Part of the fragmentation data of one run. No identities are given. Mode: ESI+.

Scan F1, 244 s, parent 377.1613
105.0329,4  106.0395,2  107.0834,2  145.0723,2  155.0376,2  160.9895,6  163.0730,2  179.0009,4  182.9947,2  189.0382,2  197.0102,5  197.0838,2  215.0223,4  253.0373,2  258.1003,100  259.1028,10  260.0980,4  277.0720,7  295.0839,9  296.0867,3  313.0952,2  339.1996,2

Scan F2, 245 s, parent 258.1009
105.0321,27  106.0349,3  117.0888,24  145.0667,3  149.0908,3  160.9877,3  163.0736,100  164.0755,23  178.9968,5  197.0101,6  213.0970,4  215.0197,6  215.1247,3  225.1565,3  231.0205,3  239.1254,56  240.1295,21  241.1241,3  241.1527,3  244.0885,3  245.0679,3  258.1007,20

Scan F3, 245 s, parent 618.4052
103.0775,11  133.0834,12  138.1283,8  147.1005,8  167.0560,8  261.1113,16  279.1249,8  290.0970,8  293.0743,8  296.0806,8  325.1772,10  332.1805,8  335.1985,9  337.0939,13  384.1534,8  385.2063,8  386.7335,9  390.2328,8  394.2531,10  419.2629,8  473.2994,9  618.4049,100

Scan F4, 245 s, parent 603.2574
93.0706,4  175.1143,4  181.1268,4  209.1107,4  223.0671,5  232.1823,5  261.1085,30  262.1101,6  291.1748,4  310.9351,5  349.1509,4  353.1335,4  365.1340,100  365.2040,7  366.1374,29  367.2562,4  409.4813,5  421.6560,4  442.2529,5  446.2591,5  571.3292,5  603.2612,14

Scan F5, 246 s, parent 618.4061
100.0607,4  103.0724,15  137.0556,6  139.0881,5  147.1001,16  158.1000,5  177.1090,5  207.1232,4  223.0167,5  226.8183,4  283.8362,5  287.6844,5  298.1815,5  299.1657,5  376.9938,5  383.2033,8  393.2314,5  444.9372,5  482.2797,5  523.2938,5  562.3798,5  618.4044,100

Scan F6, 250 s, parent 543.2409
119.0830,4  223.1861,3  227.1604,3  237.1621,3  242.0893,3  261.1029,4  302.1117,3  303.1666,3  307.1920,4  337.1075,5  386.1280,3  397.2157,4  487.3316,3  491.3308,3  498.4969,6  498.9902,6  505.3736,3  507.4932,9  523.2841,4  525.2803,4  540.3051,4  543.2384,100

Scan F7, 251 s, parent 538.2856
111.0410,27  127.0797,11  146.0983,13  155.0691,32  157.0905,12  191.1101,11  206.1430,13  293.1461,11  321.0978,13  337.1089,16  351.1839,13  389.1765,13  418.2299,17  505.3508,12  517.3057,15  521.2568,100  522.2620,24  523.2624,17  535.2731,14  535.3229,16  536.3167,34  538.2835,96

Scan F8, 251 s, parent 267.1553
95.0847,6  105.0740,7  109.0953,5  123.0875,7  135.0775,6  136.0451,5  139.0787,5  139.1116,6  143.1043,12  147.0804,5  176.0708,6  205.0711,5  207.1041,5  207.2091,5  209.1114,14  228.1498,6  232.1340,6  236.0856,7  245.0836,6  257.1111,6  265.1407,9  267.1556,100

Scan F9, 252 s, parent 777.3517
99.0437,2  119.0851,2  155.0696,2  156.0739,2  167.0650,2  169.1000,2  183.1015,2  191.1018,2  193.1197,2  202.1235,2  223.1533,2  257.0966,2  265.1403,3  273.1565,2  343.1807,2  357.1330,2  367.2183,3  395.2451,2  417.1600,2  474.2015,2  689.3088,3  777.3508,100

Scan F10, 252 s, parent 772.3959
111.0444,26  119.0842,24  155.0689,100  169.1104,20  173.0768,20  187.0749,27  200.0795,20  217.1046,65  323.1672,19  385.1305,20  433.2049,67  434.2105,22  473.1961,19  477.2278,23  480.6743,19  533.9628,21  539.2686,24  649.3044,22  650.3126,24  751.4499,21  755.3754,42  772.3978,40

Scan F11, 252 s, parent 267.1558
91.0567,7  109.0648,8  132.0491,11  137.0417,10  149.0933,8  153.0815,7  155.0185,8  165.1318,7  167.0972,7  174.1003,9  177.0985,7  184.0688,7  188.0769,9  208.1115,7  217.0713,7  223.2000,10  233.1543,10  249.1419,8  249.1873,7  252.1272,8  265.1405,7  267.1541,100

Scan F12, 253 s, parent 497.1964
96.0915,5  119.0807,5  123.0805,9  133.0998,6  145.0966,6  165.0883,5  259.0926,100  260.0978,24  261.1065,90  262.1123,8  275.1282,6  283.1515,5  295.1765,6  337.1015,7  346.1341,6  375.1778,8  437.1694,6  439.1187,5  441.1583,6  463.3095,7  495.2774,7  497.2001,32

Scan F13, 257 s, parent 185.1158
95.0866,12  111.0797,12  123.0423,7  124.0832,7  125.0610,14  125.0985,6  126.9655,6  138.1355,8  141.0859,8  141.9563,7  142.9601,6  143.9912,6  146.9550,6  154.9839,6  155.0645,14  155.1102,6  156.1335,6  165.0879,8  166.0964,6  173.0867,8  183.1351,7  185.1136,100

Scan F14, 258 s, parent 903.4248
107.0478,5  209.0484,12  223.0585,4  227.0567,38  228.0599,4  245.0675,36  245.1418,4  246.0706,5  263.0789,19  263.1685,4  283.0846,23  301.0945,33  302.0959,6  319.1069,18  455.2217,4  471.1892,100  472.1925,14  473.1954,7  477.1678,3  491.2634,4  503.2869,3  903.4247,27

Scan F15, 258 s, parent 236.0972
99.0411,8  105.0323,45  109.0628,8  125.0946,11  153.0236,9  157.0501,8  162.0246,11  163.0740,79  175.0277,8  175.1356,8  177.0874,18  188.0770,9  189.0449,8  191.0391,9  193.1127,8  199.0517,8  207.0690,8  209.0506,8  217.1038,25  227.0600,17  227.0941,9  236.0990,100

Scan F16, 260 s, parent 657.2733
177.1114,8  179.1044,9  245.1117,7  265.1623,9  268.1671,8  313.1645,9  333.1818,8  347.1828,8  351.1828,7  363.1928,15  365.1329,14  419.2390,8  423.1642,8  433.5127,9  485.2755,7  489.3139,13  515.2632,13  558.8623,8  566.2894,8  654.3129,9  655.2172,8  657.2719,100

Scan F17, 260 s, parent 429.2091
125.9951,10  130.0736,18  151.1127,10  176.1500,10  203.1000,15  204.0446,12  205.0492,17  242.1061,28  248.0871,11  261.1131,30  275.1991,11  278.1268,29  279.1213,11  300.1211,11  393.2300,15  394.2201,12  397.1762,11  404.2283,12  415.2312,15  427.1760,19  427.2408,17  429.2059,100

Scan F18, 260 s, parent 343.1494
91.0552,6  93.0734,6  105.0329,49  109.0939,5  125.0618,6  128.9852,9  135.0808,8  141.0836,6  147.0009,5  163.0743,100  164.0794,18  183.0658,8  189.0845,9  211.1342,6  211.1658,9  235.1731,7  248.1571,5  264.1143,5  267.1573,6  274.0972,6  277.1768,5  293.2142,7

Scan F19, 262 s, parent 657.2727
91.0532,8  121.1005,7  131.0754,5  133.1070,5  152.0673,5  155.0681,5  159.1158,5  183.0639,5  184.0687,5  184.1226,6  329.2017,5  365.1328,6  444.7631,6  473.2206,5  475.4884,5  497.9797,5  511.3561,5  546.6437,5  601.2560,7  621.6477,6  654.3349,5  657.2721,100

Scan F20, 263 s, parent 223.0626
105.0324,30  121.0633,20  127.0417,19  135.0760,26  149.0085,21  151.0186,39  152.0232,20  164.9710,20  165.1243,25  175.9740,20  189.1173,20  191.0022,21  191.9971,31  193.1053,23  194.9969,33  201.0962,21  205.1234,27  207.0316,100  207.1371,41  208.0297,25  214.9880,21  223.0617,41

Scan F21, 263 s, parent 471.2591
97.0615,16  99.0807,10  111.0421,10  153.0890,10  160.9862,15  209.1253,12  211.1323,16  227.1252,31  237.1133,16  245.1408,16  261.1074,55  262.1089,10  265.1688,11  268.1068,10  283.1479,16  287.0915,10  391.2631,11  416.2078,11  435.2579,11  453.2352,19  469.1999,15  471.2561,100

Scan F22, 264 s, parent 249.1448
105.0677,5  123.1173,7  125.0974,6  127.1045,8  129.0688,6  142.0606,6  145.0980,8  159.9662,6  174.0953,7  195.1052,8  215.0230,7  220.0932,7  230.1151,7  233.1106,8  247.1289,52  249.1449,100

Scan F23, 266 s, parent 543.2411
124.9862,4  177.0536,5  177.0927,5  179.1019,5  227.1234,6  261.1042,5  261.1566,4  307.1517,5  323.1873,5  325.2342,5  337.0994,7  387.2463,5  489.4810,5  498.4915,14  507.3630,7  507.4843,12  509.3108,4  509.3936,6  523.3723,6  541.2292,5  541.2728,5  543.2391,100

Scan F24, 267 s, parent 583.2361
102.0674,9  103.0217,9  109.0607,10  128.0596,15  129.0643,14  143.0841,12  154.0696,9  221.1385,10  267.1494,13  268.1283,9  292.0681,9  337.1090,17  365.1348,28  377.2722,9  390.1798,10  425.2117,14  479.2504,10  481.2415,9  531.2812,11  580.3394,20  581.3623,25  583.2341,100

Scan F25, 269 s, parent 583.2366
143.0814,14  145.0621,11  165.0859,11  166.1016,11  171.1072,14  179.0699,9  209.1512,14  226.1274,10  227.0651,11  254.1075,10  259.0980,10  267.1547,18  365.1352,55  376.1261,10  377.2297,12  412.2584,16  434.3037,11  580.3369,15  581.2657,12  581.3030,12  581.3604,31  583.2354,100

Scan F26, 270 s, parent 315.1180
105.0325,29  106.0320,5  111.0452,5  125.0919,4  129.0538,7  143.0933,5  149.0585,100  150.0616,12  153.0889,7  171.1435,8  207.1433,5  214.0532,5  215.1774,5  217.1622,5  227.1330,5  259.1364,5  259.1984,5  267.1213,5  278.2065,5  295.2297,5  296.1186,5  313.1584,17

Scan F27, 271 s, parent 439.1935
106.0729,6  119.0830,6  135.0845,7  139.1073,7  153.0250,9  177.0907,6  183.0640,6  183.0990,9  195.0913,6  207.0976,9  237.0795,6  237.1438,6  251.0647,6  253.1956,6  291.1039,7  298.1612,7  359.1634,7  403.2097,10  419.2472,8  436.2745,6  437.2567,13  439.1933,100

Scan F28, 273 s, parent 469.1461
126.0375,3  143.0909,2  151.0736,2  153.0966,3  157.0152,2  175.1034,2  193.1163,3  209.1512,3  228.0778,2  233.0772,4  261.1096,5  268.1556,3  286.1187,2  295.1888,3  297.1801,2  311.1926,6  333.2000,3  421.1749,2  435.2403,2  435.2753,5  467.2550,4  469.1448,100

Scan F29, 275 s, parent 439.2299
107.0437,5  107.0848,6  133.0862,8  149.0585,6  169.1085,6  179.1071,6  211.0965,7  225.0493,6  245.1398,6  251.1560,6  261.1084,9  267.1603,6  305.1083,6  318.6783,6  321.2125,6  341.2025,6  422.3753,6  423.2336,8  423.2788,9  436.2689,8  437.2523,14  439.2288,100

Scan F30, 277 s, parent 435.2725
105.0659,8  109.1022,8  125.0952,12  127.0731,9  187.0206,8  191.0580,8  227.1263,50  229.1384,8  233.1257,8  245.1382,10  258.1005,9  263.0976,8  264.0433,9  319.1818,8  355.1207,8  381.2486,10  399.2361,33  400.2354,24  416.2710,10  433.2121,10  433.2566,44  435.2690,100

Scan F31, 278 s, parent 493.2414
101.0596,8  105.0699,8  111.0442,9  117.0674,8  120.9933,9  123.0792,12  125.0943,13  161.0997,9  169.1219,9  175.1514,8  195.1357,8  216.1438,8  305.0945,9  344.1715,8  353.2498,9  381.6795,10  403.2216,9  475.2982,12  476.2746,11  491.2640,30  491.2935,21  493.2404,100

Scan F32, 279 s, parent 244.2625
97.0998,9  103.0660,9  112.9904,7  125.0950,11  135.1144,8  167.1125,8  169.1155,9  172.1045,8  180.1195,9  183.0907,11  187.1210,8  193.0996,11  195.0994,7  204.0359,8  211.0501,12  211.1339,10  215.0460,7  221.0998,8  227.1088,8  242.0923,8  242.1791,9  244.2629,100

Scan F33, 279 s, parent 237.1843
95.0807,8  99.0371,8  105.0310,56  137.0556,8  138.0956,9  145.0930,8  151.1063,9  159.1097,8  163.0307,9  163.0721,100  163.1171,8  177.1328,11  183.1174,8  191.0798,9  193.0941,11  195.0244,9  201.1016,8  217.1122,10  220.1342,9  220.1637,9  221.1596,10  235.0894,8

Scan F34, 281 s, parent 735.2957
91.0513,2  97.0665,3  105.0705,2  135.0798,2  155.0969,2  272.1716,2  277.1801,2  391.1479,2  393.2261,2  405.1517,3  423.2065,2  434.0301,2  455.2057,2  473.1901,2  475.2020,2  491.7921,2  679.4036,2  691.3037,5  692.3057,2  714.3124,5  733.3863,2  735.2954,100

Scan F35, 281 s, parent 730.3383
107.0477,15  111.0413,27  147.0563,14  155.0700,45  173.0821,21  217.1064,24  219.0754,61  221.0720,15  281.1064,11  325.1343,25  337.0991,12  365.1361,15  433.2032,25  497.2130,18  530.5411,12  607.2579,14  609.2480,11  691.3058,11  713.3146,100  714.3167,80  715.3201,18  730.3378,32

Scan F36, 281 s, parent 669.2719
114.1027,10  117.0673,13  121.0982,9  131.0820,9  167.0957,9  169.1025,23  207.0946,10  226.0345,9  229.0756,10  245.1521,9  282.1673,9  323.1861,12  355.1204,9  365.1327,9  365.1981,9  381.2250,9  436.6684,11  456.2602,9  569.9380,10  655.3309,9  667.3789,17  669.2701,100

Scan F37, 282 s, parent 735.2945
105.0693,3  119.0830,4  139.0787,2  168.1010,2  175.1013,2  209.1655,2  219.1325,3  235.1334,2  237.1460,4  271.1264,2  288.2816,2  303.0593,2  320.1847,2  351.1676,3  449.2632,2  502.1722,2  691.2997,3  697.4074,2  705.1733,2  732.3590,2  733.4252,2  735.2941,100

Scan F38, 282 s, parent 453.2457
107.0868,6  123.1217,9  143.0670,5  175.0164,7  201.1665,6  207.1126,6  212.1289,5  220.1402,8  225.1477,6  227.1266,17  308.1266,5  309.1639,6  351.2086,7  359.2047,5  383.2619,5  398.2585,5  401.2477,6  412.1775,6  434.2196,8  448.2356,6  451.2650,16  453.2458,100

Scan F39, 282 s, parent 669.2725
99.0728,7  109.0623,7  127.0753,7  135.1127,8  169.0993,9  227.0524,7  227.1266,11  229.1389,7  364.9626,7  369.1669,10  370.1617,8  385.2144,8  403.9165,7  447.3016,9  493.2350,9  505.8009,7  531.8517,8  609.2363,9  666.3351,10  667.2530,17  667.3364,8  669.2703,100

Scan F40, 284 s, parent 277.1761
98.9560,9  105.0702,8  106.0504,7  111.0818,11  127.0730,7  135.0785,8  164.1140,7  179.0911,9  196.0866,8  201.1299,9  208.0972,8  216.0678,8  218.2006,8  235.1335,8  245.1086,8  248.1089,8  249.0995,8  254.1169,8  261.2240,8  267.1212,10  275.1635,12  277.1760,100

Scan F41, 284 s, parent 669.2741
109.1032,11  117.0674,11  121.0983,16  123.0787,9  153.0495,10  156.0898,9  157.1029,9  161.0972,17  191.0634,10  195.0135,10  199.1442,9  227.1432,14  261.1051,12  267.1513,11  296.1263,13  366.1374,10  387.9860,10  400.0977,11  456.2519,10  464.0950,10  502.2079,11  669.2725,100

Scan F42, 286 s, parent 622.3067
101.0616,6  111.0417,10  127.0751,8  129.0665,6  155.0686,34  173.0821,18  217.1048,10  262.1362,9  267.1559,7  297.2076,10  307.1414,10  344.1244,14  365.1353,11  370.2231,6  475.6620,7  543.2328,8  586.3781,7  605.2802,100  606.2789,31  607.2847,9  619.3725,10  622.3041,75

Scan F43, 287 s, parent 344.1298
100.9909,2  105.0313,8  111.0421,3  145.0166,5  155.0689,16  156.0702,3  163.0271,6  163.0742,20  164.0764,3  173.0823,2  181.0364,2  181.0586,3  185.0127,1  251.0784,16  252.0848,4  255.0518,5  260.1040,3  261.1305,2  273.0639,12  291.0722,5  317.0829,2  344.1292,100

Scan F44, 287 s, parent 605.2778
155.0701,9  176.9927,9  186.0864,9  200.0908,8  203.0263,9  203.1028,8  213.0856,8  213.1252,9  217.1084,8  218.1095,9  235.1335,9  307.0910,8  310.6970,9  321.2030,9  321.2280,8  344.1296,25  345.1395,8  350.2443,8  366.1339,13  369.2226,8  544.3314,9  605.2779,100

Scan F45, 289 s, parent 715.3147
229.0425,2  288.2896,4  335.1790,2  337.1021,2  351.2421,2  413.7491,2  495.0734,2  497.9796,2  519.9927,2  567.2120,2  656.9636,2  679.3747,2  683.3719,2  694.3280,4  695.3332,4  697.3749,3  712.2708,2  712.3809,3  712.8917,2  713.3713,5  713.4099,4  715.3138,100

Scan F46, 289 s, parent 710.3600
111.0447,13  137.0580,11  147.1141,12  155.0694,67  156.0696,10  173.0786,25  217.1044,21  261.1290,9  268.1750,9  365.1334,43  366.1322,14  367.1282,8  371.1645,10  423.2786,9  586.8544,9  611.2764,10  693.3317,94  694.3322,26  695.3419,13  707.3329,10  708.4094,8  710.3561,100

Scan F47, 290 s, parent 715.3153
125.0017,8  161.1022,8  177.0271,8  221.0349,8  239.1441,8  244.0545,8  288.2856,11  300.1761,9  309.1989,13  347.2109,8  365.1461,8  401.2437,8  418.2287,8  431.2057,9  495.2681,8  599.5362,8  656.0518,9  694.3214,8  711.4434,8  712.3621,8  713.3762,9  715.3094,100

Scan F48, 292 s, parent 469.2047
102.0674,6  105.0699,6  118.0741,5  119.0856,9  143.0861,6  147.1147,14  149.0109,6  155.1103,5  225.1418,5  227.0551,5  237.1469,6  244.0950,5  261.1079,6  283.1535,5  374.1469,5  375.1474,6  405.6767,7  409.1819,14  410.1867,8  452.2646,7  453.2396,5  469.2045,100

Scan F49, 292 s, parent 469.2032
119.0860,7  123.0732,5  147.1182,8  221.1120,5  225.0912,5  233.0783,5  239.1259,9  261.1063,9  265.1397,7  293.2212,5  297.1837,7  321.6595,5  349.1738,7  397.2319,5  409.1847,10  410.1841,5  449.2509,7  451.2321,6  467.2566,8  467.2878,6  467.3304,7  469.2023,100

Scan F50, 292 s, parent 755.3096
105.0659,8  109.1023,7  115.0529,7  125.0974,11  129.0688,11  141.0671,9  141.0955,7  167.0844,9  193.0943,9  195.1150,14  196.1206,7  343.2218,7  365.1324,12  419.2433,9  419.3125,7  439.2526,8  461.2472,7  666.8978,7  717.7686,8  752.3633,7  753.4229,14  755.3079,100

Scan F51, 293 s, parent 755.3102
95.0440,12  109.0254,7  109.0649,7  117.0678,11  127.0731,7  129.0651,11  133.0266,8  141.0931,7  149.0964,8  157.1021,7  165.0724,7  177.0695,7  210.1367,10  213.1496,7  219.1339,8  253.1557,11  365.1404,11  455.1983,9  636.3423,7  658.3560,8  753.3782,7  755.3060,100

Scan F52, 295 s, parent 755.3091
103.0540,4  127.0754,6  127.1112,7  144.1011,4  145.0980,4  173.1339,5  177.0828,4  195.1191,6  211.1223,4  253.1581,12  255.1721,4  313.1665,6  363.2065,4  365.1318,4  447.2421,6  455.2056,8  606.3567,5  664.7738,4  688.4065,4  753.4194,4  753.4617,4  755.3108,100

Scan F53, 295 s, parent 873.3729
105.0726,9  117.0674,9  171.1150,17  173.0737,13  191.1515,9  205.1139,10  219.1209,10  257.1209,9  282.1676,10  369.2216,10  395.2372,11  493.2751,10  527.3317,12  533.3082,10  548.1373,11  564.5263,9  590.7965,13  610.2501,12  817.3589,9  819.4464,9  839.4235,10  873.3683,100

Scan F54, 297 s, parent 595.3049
95.0498,11  189.1720,11  212.1059,10  249.1216,11  251.1180,12  272.1456,11  287.1622,18  293.0986,11  294.1342,11  358.0791,13  372.6831,11  377.1911,13  401.8974,13  429.1236,12  539.3242,11  557.3081,13  563.3535,14  579.3224,12  587.5727,11  592.3289,20  593.3248,28  595.3094,100

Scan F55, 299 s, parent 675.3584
109.1001,13  124.0810,7  134.1064,8  163.0759,10  227.1284,13  303.1219,7  333.2053,8  337.1020,35  338.1122,12  343.1606,10  344.1503,7  365.1346,100  366.1371,9  415.2213,10  435.2425,8  437.2503,8  469.2458,11  471.2709,10  487.2484,9  639.3372,9  658.3488,8  675.3607,8

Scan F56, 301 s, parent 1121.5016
95.0517,4  117.0652,4  123.0776,5  145.1051,5  155.0671,7  187.0994,5  208.1460,5  239.1288,5  251.1370,5  321.1758,4  434.2332,4  439.1659,8  473.1978,4  473.2411,4  477.1373,6  534.3168,6  611.2865,6  759.3572,4  1033.4446,4  1076.5901,5  1118.5519,5  1121.4999,100

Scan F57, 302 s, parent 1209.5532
153.0865,3  209.1512,3  215.1016,2  221.1102,4  245.1491,2  269.1854,3  389.1807,3  473.2196,3  497.3235,3  527.3681,2  657.3615,3  689.2899,3  726.3804,3  759.3438,4  821.3709,3  905.4109,3  975.4338,5  1204.6066,4  1205.6001,3  1206.6113,3  1207.5886,3  1209.5488,100

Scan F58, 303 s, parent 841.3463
91.0647,12  117.0696,12  127.0664,9  149.1007,9  157.1020,14  205.0939,10  209.1319,13  221.1295,15  279.1714,11  337.1602,10  338.1429,9  354.2071,10  386.2415,9  421.1888,13  467.2614,10  481.2177,10  499.2390,10  642.3748,9  661.2771,10  721.2988,15  839.4848,10  841.3456,100

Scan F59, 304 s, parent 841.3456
99.0459,7  105.0675,7  121.0995,10  194.1039,8  201.1271,7  209.1292,12  212.1202,11  221.1276,11  222.1290,9  223.1385,12  246.1368,8  279.1755,9  349.1809,8  404.2202,7  409.1316,9  421.1959,10  481.2210,13  541.2358,8  563.1898,7  601.2662,10  661.2839,10  841.3465,100

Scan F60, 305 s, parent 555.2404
91.0551,13  105.0708,8  108.0849,6  125.0929,6  171.1194,6  173.1324,7  174.1319,6  203.0603,8  229.1479,6  231.0660,6  245.1386,10  321.2102,6  331.1381,6  337.1049,13  385.2340,6  503.3285,7  523.3032,8  523.3517,10  535.2732,10  553.2953,13  553.3304,12  555.2417,100

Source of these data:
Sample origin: Homo sapiens
Instrument: maXis
Run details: material: skin swab
Project: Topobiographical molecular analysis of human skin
